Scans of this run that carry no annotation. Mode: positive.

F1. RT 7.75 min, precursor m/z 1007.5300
{"m_z": [1007.5260, 1005.1276, 1004.8614, 999.7271, 989.2598, 985.4144, 978.5455, 973.5936, 964.5029, 955.7567, 941.5574, 928.9001, 927.0806, 927.0004, 904.4515, 890.4744, 800.3450, 770.8728, 768.4014, 720.2856, 685.6352, 675.2709, 608.7467, 593.2616, 586.3598, 556.1536, 536.1827, 532.2430, 531.1693, 487.1408, 481.2759, 469.1387, 419.0855, 378.2078, 338.0220, 255.0655],
 "rel_int": [1000, 12, 74, 20, 10, 12, 10, 12, 12, 12, 16, 11, 17, 12, 12, 11, 19, 12, 13, 10, 12, 12, 21, 10, 12, 9, 16, 9, 11, 17, 13, 11, 9, 10, 12, 10]}

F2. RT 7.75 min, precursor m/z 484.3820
{"m_z": [467.3169, 467.2719, 443.2457, 443.1065, 440.3604, 440.3219, 416.7503, 406.1748, 403.3399, 402.3428, 358.2228, 349.2325, 333.1998, 329.1553, 323.1454, 320.6677, 285.1929, 259.1388, 254.1523, 254.1361, 243.1456, 237.1066, 231.1372, 225.1312, 219.1462, 213.1702, 206.1293, 201.1683, 190.1584, 170.1122, 169.0660, 163.1179, 147.0498, 144.0644, 123.1224, 120.0856],
 "rel_int": [214, 290, 510, 200, 193, 304, 200, 200, 510, 1000, 193, 207, 214, 186, 248, 193, 255, 214, 228, 186, 193, 186, 214, 526, 352, 283, 455, 186, 248, 228, 186, 207, 200, 193, 241, 200]}

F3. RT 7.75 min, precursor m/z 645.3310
{"m_z": [636.8649, 636.3561, 627.4426, 627.2820, 626.2957, 623.3866, 617.8309, 606.8557, 581.3010, 581.2413, 547.1066, 529.2650, 517.2714, 515.1057, 511.3932, 508.7113, 480.2324, 479.2417, 461.7407, 453.7757, 447.4040, 441.9001, 434.0124, 430.3035, 421.0583, 348.1108, 262.1629, 247.1662, 232.0827, 195.1302, 174.0384, 151.1519, 139.9184, 120.0475, 112.1151],
 "rel_int": [723, 944, 542, 548, 334, 320, 500, 570, 389, 361, 723, 459, 361, 723, 625, 931, 403, 653, 334, 1000, 334, 347, 361, 347, 403, 459, 375, 403, 389, 681, 986, 403, 417, 320, 403]}

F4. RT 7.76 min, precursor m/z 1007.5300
{"m_z": [1007.5182, 1000.5179, 999.7912, 991.1748, 990.4402, 989.7841, 976.4218, 973.3149, 970.8354, 964.5538, 944.8193, 937.0081, 927.1580, 915.3840, 862.3457, 859.4783, 841.6843, 831.3561, 828.2380, 814.3488, 813.3942, 754.2158, 752.7708, 746.4714, 731.2172, 718.2949, 714.1284, 689.2470, 680.3936, 632.2073, 551.1845, 487.1281, 444.2635, 432.2487, 346.1941, 246.0576],
 "rel_int": [1000, 20, 20, 17, 19, 18, 21, 29, 17, 17, 18, 20, 19, 19, 17, 19, 16, 29, 24, 24, 22, 21, 29, 18, 17, 16, 20, 16, 19, 18, 17, 21, 58, 19, 16, 17]}

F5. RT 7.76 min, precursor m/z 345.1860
{"m_z": [327.2130, 310.1926, 305.1793, 300.2019, 286.2162, 286.2010, 285.1976, 284.2114, 284.1969, 282.1966, 265.1485, 251.1628, 243.1916, 243.1853, 230.2024, 230.0830, 224.1518, 221.0708, 216.0654, 207.0171, 204.0107, 191.1325, 185.0890, 184.0723, 183.0676, 178.0916, 176.1380, 162.0518, 159.0684, 157.0261, 146.0596, 145.1087, 133.0999, 123.0595, 122.1133, 119.0868],
 "rel_int": [101, 75, 112, 123, 418, 104, 1000, 353, 174, 166, 125, 125, 88, 162, 73, 78, 275, 96, 268, 210, 88, 78, 70, 219, 70, 197, 164, 78, 125, 75, 166, 78, 83, 99, 104, 129]}

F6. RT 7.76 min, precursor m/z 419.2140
{"m_z": [402.3324, 402.1867, 401.2343, 401.2043, 374.1858, 362.3139, 361.1173, 359.1800, 358.2471, 357.2316, 333.1778, 315.1522, 295.1979, 295.0935, 284.0707, 279.1281, 278.1443, 277.1534, 274.1656, 265.1215, 259.1342, 241.0918, 231.1040, 227.1315, 221.1283, 208.1424, 207.0866, 205.1636, 205.1537, 194.0911, 187.1437, 180.1449, 175.0862, 168.1368, 139.0275, 80.0489],
 "rel_int": [387, 312, 1000, 156, 199, 199, 150, 226, 290, 264, 306, 285, 296, 178, 156, 538, 559, 145, 156, 178, 301, 134, 134, 183, 538, 194, 156, 167, 145, 188, 145, 280, 140, 188, 134, 178]}

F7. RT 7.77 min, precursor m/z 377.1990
{"m_z": [360.3271, 360.2628, 359.3187, 341.2097, 337.0884, 333.2921, 325.2509, 320.1519, 317.1927, 309.2483, 305.1768, 295.1848, 291.1304, 285.3038, 283.0734, 266.2491, 237.1286, 233.0826, 227.0561, 225.1653, 219.0270, 206.0332, 205.1276, 201.1728, 180.1873, 171.0475, 166.9885, 166.1224, 164.1237, 158.1015, 135.0795, 133.1027, 120.0423, 107.0190, 95.0906, 91.0529],
 "rel_int": [310, 286, 584, 310, 357, 298, 345, 286, 286, 405, 512, 488, 464, 286, 286, 310, 536, 441, 298, 357, 762, 417, 476, 595, 1000, 274, 298, 274, 667, 333, 381, 286, 274, 476, 262, 738]}

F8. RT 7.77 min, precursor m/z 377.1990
{"m_z": [377.1959, 344.0825, 337.1098, 336.2219, 334.3248, 333.2311, 319.2110, 317.2122, 315.2314, 299.2104, 295.1322, 293.1613, 290.9003, 289.2379, 289.2148, 266.1478, 239.1466, 235.1025, 234.0885, 234.0054, 230.2578, 229.0696, 215.1423, 200.0614, 197.1366, 185.1261, 167.9911, 167.0535, 147.1164, 137.0930, 135.1157, 135.0665, 131.0873, 119.0842, 110.1051, 105.0734],
 "rel_int": [1000, 472, 654, 229, 721, 195, 216, 249, 256, 189, 175, 236, 229, 202, 425, 182, 189, 202, 296, 175, 324, 189, 195, 364, 202, 182, 330, 330, 202, 189, 276, 195, 283, 357, 209, 189]}

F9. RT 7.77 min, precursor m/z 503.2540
{"m_z": [503.2580, 486.3488, 486.3291, 485.3265, 467.3085, 465.2730, 458.0670, 444.2711, 444.2328, 443.2573, 439.3178, 421.3203, 404.1132, 404.1003, 403.2294, 403.1065, 397.0321, 373.1916, 363.0539, 350.0135, 344.9040, 326.1940, 326.1843, 322.2230, 311.1673, 293.1338, 279.1630, 267.1133, 260.1261, 246.1380, 228.9169, 191.1468, 150.1377, 135.0942, 133.0908, 114.0949],
 "rel_int": [683, 220, 214, 871, 663, 234, 179, 201, 250, 212, 245, 440, 199, 311, 1000, 440, 266, 179, 207, 386, 179, 179, 211, 196, 207, 239, 179, 255, 169, 179, 272, 239, 213, 185, 196, 310]}

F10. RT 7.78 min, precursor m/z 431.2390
{"m_z": [414.2504, 414.2184, 413.2169, 396.2506, 391.2173, 382.2274, 375.2086, 373.2085, 367.2129, 332.1246, 300.1810, 294.1365, 293.1353, 283.1855, 281.1027, 273.1813, 268.1762, 265.1052, 259.1209, 248.0225, 247.1035, 244.0974, 235.1178, 224.1677, 214.1586, 207.0736, 204.0502, 187.1504, 186.1891, 186.1472, 179.1194, 161.0570, 147.1214, 144.0775, 109.1008, 72.0819],
 "rel_int": [75, 82, 87, 64, 153, 119, 69, 208, 62, 205, 96, 69, 62, 91, 64, 69, 91, 89, 66, 71, 69, 96, 64, 82, 80, 135, 105, 103, 62, 1000, 78, 69, 130, 103, 64, 114]}

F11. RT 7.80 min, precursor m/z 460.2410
{"m_z": [443.3315, 443.2701, 442.2978, 442.2513, 417.3903, 404.2649, 403.2714, 403.2419, 402.1565, 385.2427, 385.2272, 384.2628, 384.2489, 378.3074, 375.2512, 361.2066, 356.2719, 356.1541, 351.2303, 348.0879, 337.2056, 334.2129, 329.0735, 321.2179, 293.1581, 287.0528, 275.1748, 269.1903, 265.1018, 245.9001, 244.1803, 236.1384, 205.0785, 166.0930, 121.1055, 95.0495],
 "rel_int": [267, 533, 296, 958, 267, 267, 267, 425, 356, 1000, 706, 257, 403, 267, 277, 296, 267, 385, 356, 306, 286, 425, 247, 326, 286, 286, 425, 316, 326, 346, 257, 484, 356, 484, 257, 316]}

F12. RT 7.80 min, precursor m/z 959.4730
{"m_z": [959.4641, 950.3946, 938.4608, 900.2933, 883.1057, 872.2231, 845.3902, 841.9391, 819.5196, 813.4380, 772.9219, 710.8989, 693.1718, 657.3283, 651.2348, 599.3920, 580.0040, 569.0901, 525.6967, 523.0970, 521.1292, 521.0963, 500.3642, 444.3970, 425.3715, 424.3915, 424.3778, 412.1727, 355.0783, 349.1837, 346.0785, 341.1374, 322.0811, 268.3205, 227.1823, 216.1800],
 "rel_int": [1000, 14, 15, 15, 14, 12, 12, 14, 12, 15, 13, 17, 12, 12, 19, 22, 22, 17, 16, 12, 23, 24, 13, 16, 15, 14, 53, 13, 12, 12, 17, 17, 13, 18, 12, 12]}

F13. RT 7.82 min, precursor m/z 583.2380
{"m_z": [568.2385, 566.7933, 565.3597, 565.2719, 565.2307, 543.3112, 543.2525, 543.1678, 540.2571, 537.2424, 511.3393, 481.2596, 460.3275, 447.1105, 445.0565, 414.6608, 402.1801, 386.2518, 368.1429, 363.1829, 353.1729, 344.1298, 333.0921, 329.1711, 325.1917, 314.2264, 304.1290, 304.1174, 293.1212, 283.1887, 225.1272, 217.1105, 216.1147, 203.1854, 123.0785, 98.1036],
 "rel_int": [477, 400, 985, 585, 385, 710, 369, 369, 369, 446, 477, 415, 616, 446, 477, 369, 1000, 508, 462, 661, 600, 354, 385, 354, 415, 369, 918, 538, 508, 385, 785, 569, 523, 354, 354, 431]}

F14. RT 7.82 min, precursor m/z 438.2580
{"m_z": [422.1960, 421.3427, 420.2567, 397.1996, 396.2364, 391.2629, 366.1357, 353.1970, 319.2117, 318.2026, 299.2069, 298.1927, 283.1771, 279.2079, 261.1897, 229.1601, 227.0746, 219.1465, 215.1797, 215.0971, 211.1607, 204.1026, 187.1508, 163.1622, 163.0969, 149.0654, 138.1022, 135.1174, 133.1011, 131.0865, 123.0833, 121.1079, 111.1274, 109.0679, 109.0625, 95.0919],
 "rel_int": [258, 266, 398, 336, 273, 320, 234, 320, 226, 398, 234, 234, 523, 297, 1000, 336, 281, 429, 539, 359, 234, 320, 555, 500, 273, 344, 531, 234, 297, 281, 297, 226, 312, 292, 823, 391]}

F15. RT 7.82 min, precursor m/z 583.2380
{"m_z": [556.2519, 556.2225, 512.2703, 504.0600, 482.1024, 477.2215, 467.1004, 462.7610, 461.0623, 459.2776, 451.2231, 436.1791, 408.2148, 406.3380, 403.1921, 402.1846, 397.8171, 371.2327, 361.2911, 343.1414, 343.1282, 319.1328, 303.9237, 279.0927, 274.0585, 263.1154, 252.0728, 235.1472, 219.1193, 207.1091, 203.1811, 203.1479, 167.0520, 123.0773, 121.0640, 109.0659],
 "rel_int": [623, 338, 584, 376, 351, 520, 883, 351, 571, 571, 507, 312, 312, 312, 584, 467, 299, 1000, 351, 299, 325, 559, 831, 325, 312, 338, 922, 312, 623, 351, 428, 533, 454, 441, 312, 325]}

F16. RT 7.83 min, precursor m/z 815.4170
{"m_z": [815.4216, 799.6007, 799.4516, 798.3958, 798.3181, 798.1996, 776.6359, 771.8906, 757.4248, 753.6634, 733.2074, 667.2403, 658.1768, 639.3749, 623.2654, 590.3846, 536.3045, 530.3146, 510.2572, 488.1763, 473.9891, 393.0708, 376.0574, 375.0544, 374.9951, 367.1966, 360.1834, 335.0219, 331.0361, 282.2743, 271.1469, 265.0719, 248.0387, 199.0300, 179.1480, 142.1242],
 "rel_int": [1000, 17, 6, 6, 6, 6, 9, 12, 7, 6, 6, 10, 10, 15, 11, 7, 10, 9, 6, 6, 6, 20, 10, 64, 8, 6, 7, 7, 6, 6, 7, 7, 8, 14, 6, 6]}

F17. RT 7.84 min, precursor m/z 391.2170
{"m_z": [383.1929, 374.2691, 351.2043, 347.2576, 346.2460, 345.2466, 322.0687, 320.1996, 317.2177, 317.2057, 310.2214, 309.2112, 303.2317, 288.2259, 281.9602, 281.1976, 271.1936, 253.1403, 252.1728, 244.1070, 238.0303, 215.1694, 215.1465, 205.1190, 197.1326, 187.1514, 151.1156, 149.0227, 148.0758, 138.1334, 138.0739, 128.0500, 123.0856, 112.0452, 98.0663, 95.0521],
 "rel_int": [297, 216, 585, 324, 351, 261, 216, 702, 453, 1000, 216, 279, 270, 279, 207, 216, 225, 216, 261, 207, 297, 270, 333, 324, 225, 216, 540, 252, 225, 297, 207, 198, 610, 279, 297, 225]}

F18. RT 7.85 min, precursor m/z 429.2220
{"m_z": [429.2204, 414.0912, 401.1113, 397.1565, 346.9660, 341.1746, 321.1868, 319.1274, 307.0857, 302.1653, 301.1832, 301.1631, 301.1297, 295.0645, 293.1500, 289.9762, 271.9527, 262.1936, 257.0938, 247.1765, 244.1576, 229.1514, 219.1932, 203.1346, 189.0311, 187.1386, 182.1530, 176.0655, 174.0928, 174.0735, 173.0790, 171.1037, 163.1167, 146.0487, 136.0867, 97.0345],
 "rel_int": [25, 20, 20, 15, 17, 14, 24, 15, 37, 87, 34, 839, 20, 15, 15, 17, 14, 15, 16, 26, 28, 14, 23, 27, 15, 15, 14, 14, 88, 25, 1000, 14, 33, 47, 16, 14]}

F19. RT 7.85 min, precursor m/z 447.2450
{"m_z": [430.2220, 429.3059, 429.2664, 427.1931, 413.2929, 411.2964, 407.2616, 404.1890, 386.2774, 386.1050, 385.3707, 383.2467, 381.2715, 371.0931, 369.2372, 360.2368, 347.2430, 317.2186, 293.1077, 277.1727, 276.0789, 263.1621, 257.1324, 253.2211, 235.1613, 232.1344, 223.1292, 217.1997, 205.1639, 190.1212, 190.0929, 186.0608, 155.0833, 154.1005, 133.0656, 108.0488],
 "rel_int": [536, 400, 1000, 264, 246, 364, 273, 773, 291, 218, 373, 273, 455, 227, 346, 218, 473, 309, 273, 364, 382, 264, 218, 282, 227, 218, 282, 273, 446, 218, 273, 218, 318, 255, 309, 218]}

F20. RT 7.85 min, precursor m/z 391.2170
{"m_z": [383.2134, 373.2352, 373.2084, 351.1248, 347.3174, 345.2576, 345.0980, 338.2108, 331.3157, 318.2404, 317.2137, 317.1979, 291.1419, 283.0669, 281.0946, 267.0493, 265.1348, 251.1655, 249.1862, 235.0009, 231.1793, 224.1375, 223.1176, 221.1152, 203.1806, 193.1195, 183.1136, 181.0130, 178.1299, 175.1302, 161.0572, 156.0438, 136.9976, 133.0901, 107.0868, 84.0758],
 "rel_int": [412, 1000, 281, 228, 246, 263, 377, 298, 316, 263, 296, 263, 254, 281, 403, 263, 415, 316, 360, 362, 263, 360, 333, 412, 561, 272, 219, 254, 667, 377, 237, 421, 307, 237, 289, 254]}

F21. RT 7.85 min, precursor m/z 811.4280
{"m_z": [811.4314, 803.9087, 796.2817, 793.3846, 793.2312, 791.9492, 774.4099, 766.7657, 757.4097, 755.3446, 751.3922, 749.6755, 731.7571, 727.2722, 709.3737, 691.3055, 524.7873, 501.2884, 488.9697, 488.7313, 488.2404, 454.3488, 453.3393, 448.2907, 445.2059, 441.2260, 430.6630, 396.0995, 364.1515, 342.2854, 340.1884, 329.2815, 265.0995, 233.1120, 176.9692, 101.0625],
 "rel_int": [1000, 39, 15, 16, 16, 15, 13, 18, 23, 12, 14, 13, 15, 20, 14, 20, 18, 13, 15, 13, 12, 31, 14, 12, 60, 12, 35, 15, 13, 12, 12, 13, 19, 12, 15, 12]}

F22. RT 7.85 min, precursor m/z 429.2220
{"m_z": [412.3146, 412.2567, 389.1896, 385.2821, 341.7211, 331.2579, 330.3111, 327.1867, 311.1072, 310.3106, 307.0912, 305.1010, 303.2199, 302.1836, 302.1658, 301.1605, 299.1717, 295.1591, 293.1483, 280.7204, 258.1128, 247.1179, 231.0732, 226.0499, 223.1479, 206.9626, 203.1405, 192.9579, 181.1214, 180.8073, 174.0824, 173.0798, 154.0170, 150.0943, 149.1351, 122.0325],
 "rel_int": [19, 25, 33, 26, 33, 20, 20, 21, 19, 26, 127, 19, 19, 30, 75, 665, 21, 30, 23, 20, 19, 24, 20, 26, 21, 33, 19, 31, 18, 24, 55, 1000, 19, 33, 22, 21]}

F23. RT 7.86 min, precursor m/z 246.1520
{"m_z": [246.1490, 232.0989, 231.1018, 229.1880, 209.0894, 205.0813, 203.1306, 191.1179, 190.1184, 173.1292, 173.0860, 172.0821, 165.0538, 161.1199, 153.0743, 148.0878, 144.0914, 134.1060, 133.0398, 130.0761, 130.0657, 129.0750, 129.0686, 128.0551, 124.0886, 119.0855, 115.0639, 109.0980, 107.0647, 107.0548, 105.0685, 103.0538, 103.0288, 96.9623, 93.0570, 77.0439],
 "rel_int": [288, 109, 172, 124, 97, 139, 105, 195, 206, 124, 176, 172, 1000, 105, 154, 210, 112, 116, 157, 228, 243, 114, 124, 105, 350, 101, 228, 112, 124, 131, 90, 90, 105, 146, 120, 112]}

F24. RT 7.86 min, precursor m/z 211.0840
{"m_z": [209.1209, 209.1132, 207.0650, 196.1239, 196.1123, 178.0873, 167.0500, 165.0798, 165.0601, 155.0760, 154.0679, 154.0423, 152.0450, 147.0961, 145.0516, 141.0349, 140.0290, 130.1210, 129.0701, 129.0125, 127.0277, 119.0267, 113.0413, 112.0350, 111.0259, 107.0865, 105.0295, 92.0562, 91.0575, 89.9059, 88.9530, 88.9120, 85.0606, 83.0902, 81.0759, 79.0552],
 "rel_int": [27, 26, 36, 36, 70, 46, 38, 32, 30, 28, 41, 31, 69, 53, 44, 148, 1000, 25, 25, 25, 55, 28, 33, 25, 28, 25, 32, 37, 67, 25, 25, 27, 42, 25, 25, 26]}

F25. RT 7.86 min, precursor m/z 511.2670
{"m_z": [495.2301, 482.2549, 471.2982, 471.2730, 466.1909, 457.2321, 440.2058, 425.1584, 420.2494, 410.2195, 402.2780, 399.2408, 380.0457, 374.0917, 362.3134, 360.2829, 360.1246, 357.0165, 342.1420, 323.2541, 315.1937, 287.1483, 280.1892, 272.1393, 250.1181, 237.1313, 225.1327, 219.1487, 207.0755, 182.1226, 158.0866, 129.0681, 125.0731, 113.0511, 85.0391, 79.0564],
 "rel_int": [1000, 371, 328, 486, 429, 471, 700, 528, 429, 628, 343, 671, 386, 328, 343, 914, 357, 628, 357, 429, 328, 357, 343, 771, 328, 328, 343, 714, 671, 343, 480, 571, 343, 400, 414, 500]}

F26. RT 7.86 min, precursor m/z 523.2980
{"m_z": [494.1997, 491.2509, 491.2190, 488.3035, 483.2905, 482.2200, 480.3871, 477.1061, 466.0907, 463.2880, 463.2780, 423.7574, 418.1332, 400.9605, 395.2368, 383.2468, 373.2084, 373.1646, 369.1284, 364.2907, 332.7008, 332.1732, 331.1206, 309.1626, 302.7025, 294.2328, 259.1746, 243.1333, 223.1094, 222.1148, 207.0633, 199.1007, 172.0851, 147.1188, 137.0627, 89.0618],
 "rel_int": [291, 382, 255, 355, 291, 318, 554, 427, 309, 539, 236, 454, 291, 527, 245, 255, 236, 236, 318, 273, 473, 264, 245, 427, 382, 273, 245, 273, 600, 373, 482, 227, 1000, 232, 427, 364]}

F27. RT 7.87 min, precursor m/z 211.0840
{"m_z": [196.1115, 195.0901, 180.0820, 179.0720, 170.9962, 169.0897, 161.1023, 158.0742, 157.1143, 154.0847, 154.0513, 143.0874, 142.0735, 141.0743, 141.0383, 141.0286, 140.0382, 140.0280, 139.0105, 137.0287, 130.1224, 130.0704, 126.0236, 123.0781, 115.0616, 112.0364, 111.0371, 101.0028, 99.9952, 97.0096, 97.0009, 95.0579, 92.0486, 88.9607, 88.9542, 67.0526],
 "rel_int": [67, 43, 91, 44, 80, 141, 43, 52, 61, 50, 50, 39, 74, 52, 187, 70, 242, 1000, 63, 70, 94, 37, 37, 37, 65, 78, 46, 142, 37, 56, 96, 61, 48, 59, 76, 63]}

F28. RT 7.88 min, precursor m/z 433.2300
{"m_z": [416.2181, 416.1959, 392.1862, 389.2304, 375.2091, 374.2875, 371.2736, 367.2318, 351.1540, 305.1142, 303.1245, 295.2177, 295.0245, 288.1591, 253.1956, 253.1212, 248.1860, 241.1178, 241.0531, 239.0945, 236.1308, 219.1064, 218.1152, 215.1814, 197.0217, 195.0669, 192.1089, 187.1164, 187.1084, 173.1308, 169.0987, 159.1129, 147.0466, 115.0733, 107.0944, 91.0570],
 "rel_int": [695, 260, 232, 343, 260, 306, 325, 232, 241, 269, 334, 315, 667, 260, 306, 306, 241, 278, 417, 232, 677, 287, 232, 222, 278, 241, 222, 966, 1000, 399, 306, 241, 352, 306, 491, 222]}

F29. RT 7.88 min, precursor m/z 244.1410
{"m_z": [230.1114, 229.0924, 216.1308, 214.1437, 214.1250, 204.0782, 202.1171, 202.0889, 188.1027, 188.0798, 174.0913, 161.1261, 160.0755, 159.9672, 158.0969, 157.1009, 148.1248, 146.0627, 141.0738, 137.1354, 136.0729, 133.1051, 128.0698, 123.1218, 123.1149, 113.0402, 109.0990, 109.0718, 107.0626, 105.0692, 97.1064, 95.0178, 91.0567, 82.0791, 81.0739, 77.0379],
 "rel_int": [256, 709, 267, 454, 836, 326, 454, 349, 314, 291, 709, 407, 267, 349, 442, 721, 698, 326, 430, 546, 279, 1000, 407, 648, 267, 256, 302, 256, 326, 546, 291, 407, 244, 244, 698, 442]}

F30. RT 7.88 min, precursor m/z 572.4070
{"m_z": [561.6584, 555.3406, 555.2417, 554.3485, 541.2745, 538.4104, 532.3263, 530.3629, 517.7583, 514.2943, 513.2730, 511.3607, 502.2525, 491.3027, 490.2750, 452.7014, 446.3595, 445.0298, 444.1737, 441.2816, 411.7407, 367.1375, 318.0686, 290.8818, 289.1403, 285.1482, 265.1185, 257.0510, 251.1230, 209.0909, 207.0665, 163.1468, 161.0387, 133.0855, 89.0593, 56.0656],
 "rel_int": [350, 500, 388, 500, 400, 350, 612, 413, 363, 600, 325, 587, 375, 338, 388, 463, 325, 312, 312, 325, 338, 575, 338, 388, 425, 338, 562, 525, 488, 363, 312, 775, 375, 922, 475, 1000]}

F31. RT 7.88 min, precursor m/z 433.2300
{"m_z": [433.2236, 416.2949, 387.3387, 375.2111, 373.2490, 358.2765, 351.1158, 345.2519, 342.0906, 320.2372, 319.1907, 310.0812, 306.0913, 292.1473, 289.2203, 277.2311, 277.1767, 275.1666, 253.7188, 245.1855, 241.0631, 213.0487, 212.0972, 206.8862, 189.1330, 187.1072, 165.1362, 143.0751, 142.1662, 131.0883, 128.0685, 125.0951, 123.0826, 109.1107, 106.0790, 105.0703],
 "rel_int": [438, 339, 159, 190, 174, 169, 251, 287, 123, 149, 135, 128, 210, 231, 169, 441, 210, 154, 128, 159, 128, 133, 123, 185, 149, 1000, 154, 169, 138, 159, 205, 123, 123, 251, 174, 282]}

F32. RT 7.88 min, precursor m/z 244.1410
{"m_z": [230.1760, 230.1481, 229.1448, 229.0421, 228.0813, 226.1325, 222.0414, 217.1018, 216.1473, 214.1386, 214.1310, 214.1172, 212.0520, 204.1786, 201.1383, 199.1556, 184.1164, 175.0613, 174.1331, 173.0971, 171.1198, 159.1062, 159.0986, 159.0493, 156.1581, 147.1140, 140.0526, 133.1037, 123.1118, 117.0712, 107.0675, 98.0867, 98.0681, 91.0527, 82.0815, 81.0713],
 "rel_int": [673, 623, 834, 299, 424, 511, 299, 312, 822, 870, 565, 287, 399, 349, 312, 747, 685, 411, 324, 508, 573, 299, 343, 498, 723, 299, 262, 1000, 262, 610, 523, 249, 411, 361, 473, 610]}

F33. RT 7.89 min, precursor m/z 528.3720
{"m_z": [510.3831, 510.2957, 510.1568, 494.3031, 493.3808, 489.2836, 488.2678, 488.2397, 488.2001, 478.2052, 469.2171, 468.3631, 447.1633, 436.3259, 413.1226, 360.3022, 355.2623, 328.2167, 321.2079, 317.1964, 309.1902, 303.1244, 296.1583, 282.1638, 281.1816, 280.1588, 265.1029, 230.1327, 219.1756, 207.0607, 205.1369, 193.1314, 178.1149, 134.0858, 133.1008, 133.0880],
 "rel_int": [217, 475, 225, 517, 258, 225, 400, 300, 258, 292, 250, 433, 300, 225, 508, 267, 217, 217, 650, 317, 292, 233, 217, 275, 358, 217, 225, 283, 375, 208, 242, 292, 208, 400, 217, 1000]}

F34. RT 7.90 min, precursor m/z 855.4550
{"m_z": [855.4528, 811.0178, 809.5529, 797.7827, 794.8966, 763.2905, 746.7209, 732.9385, 716.4732, 710.5432, 674.9400, 658.1943, 658.1376, 657.2140, 637.2958, 636.7670, 634.3385, 634.0517, 622.0360, 621.1229, 583.2878, 568.2318, 495.3286, 489.0515, 470.2462, 470.2165, 403.2424, 368.1591, 359.1075, 335.2786, 318.3023, 318.1927, 216.9675, 191.1049, 133.0854, 109.1080],
 "rel_int": [1000, 32, 33, 40, 131, 32, 36, 40, 56, 69, 66, 32, 34, 34, 39, 33, 54, 51, 66, 34, 43, 36, 56, 40, 37, 54, 32, 33, 34, 32, 51, 33, 44, 34, 33, 33]}

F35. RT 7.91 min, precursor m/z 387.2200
{"m_z": [387.2176, 376.2032, 370.2438, 369.2374, 347.1964, 347.1778, 341.2054, 332.1432, 332.1303, 332.1196, 331.1379, 331.1242, 329.1695, 276.0736, 275.0646, 231.0798, 227.0454, 211.0738, 210.0957, 207.1478, 203.1144, 203.1039, 202.0903, 189.1391, 185.1331, 175.0239, 175.0141, 161.0878, 157.1022, 149.1327, 146.0626, 105.0680, 103.0663, 83.0560, 83.0501, 57.0695],
 "rel_int": [98, 34, 78, 398, 35, 50, 34, 43, 54, 35, 265, 155, 33, 82, 162, 189, 53, 73, 31, 89, 39, 31, 30, 46, 33, 324, 1000, 30, 40, 30, 34, 44, 69, 52, 71, 31]}

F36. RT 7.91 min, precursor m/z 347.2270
{"m_z": [329.2627, 329.2496, 301.2315, 289.1987, 265.1795, 245.2058, 214.2520, 213.2537, 207.1166, 205.1657, 203.1283, 192.1475, 191.1500, 179.1412, 173.1303, 171.1237, 165.1262, 163.1570, 163.1207, 149.0970, 148.1142, 147.1177, 145.0989, 137.1365, 135.0948, 135.0804, 134.0697, 133.1038, 133.0625, 131.0844, 123.1301, 123.0872, 121.0996, 107.0915, 106.0730, 79.0529],
 "rel_int": [439, 633, 222, 163, 413, 167, 210, 314, 230, 163, 250, 179, 347, 250, 183, 278, 179, 206, 196, 1000, 314, 282, 425, 175, 171, 318, 183, 275, 175, 258, 198, 290, 409, 365, 222, 298]}

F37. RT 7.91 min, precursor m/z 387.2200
{"m_z": [387.2194, 377.0499, 372.1433, 370.2433, 369.2487, 369.2359, 369.2235, 347.1923, 332.1308, 331.1326, 306.1956, 305.8967, 282.1570, 275.0812, 275.0689, 263.1403, 261.1234, 228.0551, 227.0460, 214.1628, 207.1423, 203.1152, 203.0992, 192.0957, 190.0877, 189.1197, 182.0947, 175.1115, 175.0170, 166.0950, 163.0775, 157.0943, 147.1152, 135.0921, 101.0595, 83.0493],
 "rel_int": [53, 33, 29, 110, 159, 138, 125, 70, 63, 299, 48, 43, 31, 37, 129, 43, 33, 54, 27, 34, 39, 57, 31, 28, 28, 43, 35, 37, 1000, 59, 30, 28, 27, 30, 66, 70]}

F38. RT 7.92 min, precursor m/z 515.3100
{"m_z": [498.2568, 497.4016, 493.7429, 475.2957, 471.2478, 454.3715, 443.3576, 441.7554, 436.2851, 424.1182, 411.3051, 407.8790, 397.1148, 387.1762, 386.2367, 324.1062, 310.6678, 285.1458, 275.1049, 274.1811, 269.0793, 260.1468, 257.1303, 249.1515, 245.9766, 229.0504, 179.1125, 149.0285, 140.1089, 135.0834, 123.1147, 119.0846, 109.1091],
 "rel_int": [275, 367, 229, 257, 486, 450, 266, 257, 285, 404, 330, 239, 386, 275, 275, 376, 495, 239, 349, 606, 257, 257, 321, 239, 275, 1000, 349, 257, 285, 376, 340, 239, 285]}

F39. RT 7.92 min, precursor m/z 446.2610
{"m_z": [429.2807, 428.2780, 371.2639, 371.2528, 353.2497, 352.2698],
 "rel_int": [219, 1000, 12, 32, 45, 10]}

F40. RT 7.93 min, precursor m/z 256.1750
{"m_z": [242.0945, 241.1882, 241.1778, 241.0917, 241.0744, 240.0987, 238.1613, 227.1669, 227.1541, 226.1630, 225.0854, 225.0744, 223.1393, 213.1520, 212.1476, 211.0559, 200.1427, 200.1060, 199.1348, 198.1333, 198.1226, 196.1156, 186.1266, 185.1228, 185.1160, 184.1202, 184.1096, 171.1071, 171.0991, 171.0337, 168.1712, 167.0790, 163.1512, 142.0836, 130.0689, 95.0839],
 "rel_int": [57, 123, 150, 110, 77, 373, 321, 100, 87, 62, 128, 165, 73, 239, 98, 73, 234, 150, 900, 187, 143, 61, 568, 1000, 496, 92, 142, 86, 104, 59, 59, 80, 65, 138, 55, 70]}

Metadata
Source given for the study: cover crops
Preparation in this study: Root exudates analyzed by UPLC coupled to Xevo G2-XS Q-TOF mass spectrometer in fast DDA mode.
Study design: Root exudates of about 19 cover crop species were profiled by untapped LC-MS/MS in data-dependent acquisition mode. Each species has about three replicates, alongside pooled QC and blank samples. The design supports comparing exudate profiles between species.
Material: root exudate
Project: CoverCrop RootExudates LCMS/MS DDA
Keywords: cover crops
